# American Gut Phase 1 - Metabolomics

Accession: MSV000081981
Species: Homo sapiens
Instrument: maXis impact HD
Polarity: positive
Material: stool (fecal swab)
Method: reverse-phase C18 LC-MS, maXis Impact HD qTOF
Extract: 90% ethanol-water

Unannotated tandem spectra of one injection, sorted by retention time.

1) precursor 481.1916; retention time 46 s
117.0860 / 7%
225.0017 / 7%
296.9759 / 9%
319.1332 / 5%
355.0608 / 8%
382.7993 / 5%
405.8274 / 6%
421.1706 / 6%
422.1364 / 5%
435.2287 / 5%
442.4340 / 8%
460.5525 / 4%
481.1917 / 100%

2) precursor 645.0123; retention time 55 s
175.0271 / 67%
267.1543 / 50%
310.9935 / 50%
349.0232 / 78%
395.2612 / 78%
399.0532 / 93%
431.9361 / 47%
453.8411 / 47%
454.0712 / 70%
460.0725 / 45%
465.1841 / 78%
466.0168 / 93%
467.0589 / 67%
492.3225 / 50%
532.7184 / 72%
536.3853 / 52%
541.9957 / 40%
557.9872 / 72%
585.6743 / 57%
596.2416 / 43%
622.0267 / 55%
643.2585 / 57%
645.0148 / 100%

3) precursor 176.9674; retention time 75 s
106.9933 / 100%
114.9716 / 54%
119.0473 / 48%
125.0010 / 46%
128.9495 / 54%
131.0014 / 61%
148.9997 / 31%
155.0858 / 59%
158.0059 / 57%
158.9599 / 70%
167.0270 / 41%

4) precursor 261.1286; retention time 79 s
162.0099 / 10%
167.0192 / 9%
169.1034 / 12%
195.0166 / 7%
216.1155 / 13%
217.9768 / 5%
220.9512 / 6%
237.9599 / 9%
247.9525 / 11%
261.1316 / 100%

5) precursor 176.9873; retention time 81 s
82.0254 / 32%
84.9573 / 34%
88.9510 / 26%
91.0553 / 24%
106.9989 / 31%
112.9878 / 33%
114.9730 / 31%
119.0503 / 66%
128.9537 / 40%
130.0818 / 31%
132.0056 / 38%
135.9446 / 31%
143.0122 / 22%
144.0819 / 31%
149.0121 / 33%
154.9334 / 19%
158.9640 / 100%
159.0666 / 19%
162.9679 / 42%
166.9737 / 22%
176.9839 / 60%

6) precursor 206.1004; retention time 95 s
84.9583 / 5%
107.0478 / 4%
118.0634 / 20%
143.0705 / 7%
144.0832 / 11%
146.0591 / 51%
159.0891 / 6%
160.0798 / 4%
163.9375 / 4%
165.9079 / 5%
188.0691 / 100%
189.0742 / 27%
206.1021 / 5%

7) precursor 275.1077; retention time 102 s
100.0024 / 9%
101.0571 / 6%
129.1136 / 8%
143.0389 / 6%
157.0954 / 5%
167.0944 / 6%
212.2119 / 6%
212.9801 / 6%
221.1159 / 6%
231.0903 / 14%
234.9952 / 7%
235.9762 / 6%
247.0757 / 7%
247.9078 / 8%
250.9404 / 8%
259.1169 / 6%
266.9028 / 6%
266.9305 / 6%
275.1088 / 100%

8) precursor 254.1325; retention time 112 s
87.0403 / 13%
89.0574 / 49%
103.0384 / 38%
104.0429 / 5%
121.0843 / 13%
131.0692 / 5%
133.0854 / 47%
135.0718 / 4%
147.0654 / 8%
151.0949 / 6%
163.0944 / 10%
184.9910 / 5%
190.7716 / 8%
200.9441 / 5%
207.1224 / 18%
208.1285 / 4%
217.8967 / 5%
222.1098 / 5%
239.1468 / 100%
246.9902 / 5%
250.8978 / 5%

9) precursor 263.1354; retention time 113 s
242.0240 / 5%
261.1290 / 100%
263.1346 / 30%

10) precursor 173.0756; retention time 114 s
84.9529 / 7%
99.0800 / 8%
112.9549 / 8%
119.0866 / 6%
125.0862 / 6%
131.9320 / 7%
132.0071 / 17%
139.0577 / 10%
140.0212 / 8%
141.0251 / 5%
151.9360 / 5%
153.9568 / 10%
154.9619 / 12%
155.9723 / 14%
173.0783 / 100%

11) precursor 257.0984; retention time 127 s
159.1358 / 7%
164.9854 / 7%
190.9705 / 7%
201.9957 / 7%
205.0127 / 6%
212.0279 / 9%
224.0666 / 8%
239.1494 / 20%
241.1516 / 6%
250.9934 / 9%
255.1470 / 5%
257.0988 / 100%

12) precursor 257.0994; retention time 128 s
112.9923 / 5%
114.0909 / 4%
211.1268 / 8%
215.8846 / 9%
216.1210 / 5%
216.9388 / 5%
229.0639 / 6%
234.8963 / 4%
234.9550 / 4%
236.0226 / 4%
238.0952 / 4%
239.1552 / 9%
246.8752 / 5%
257.1004 / 100%
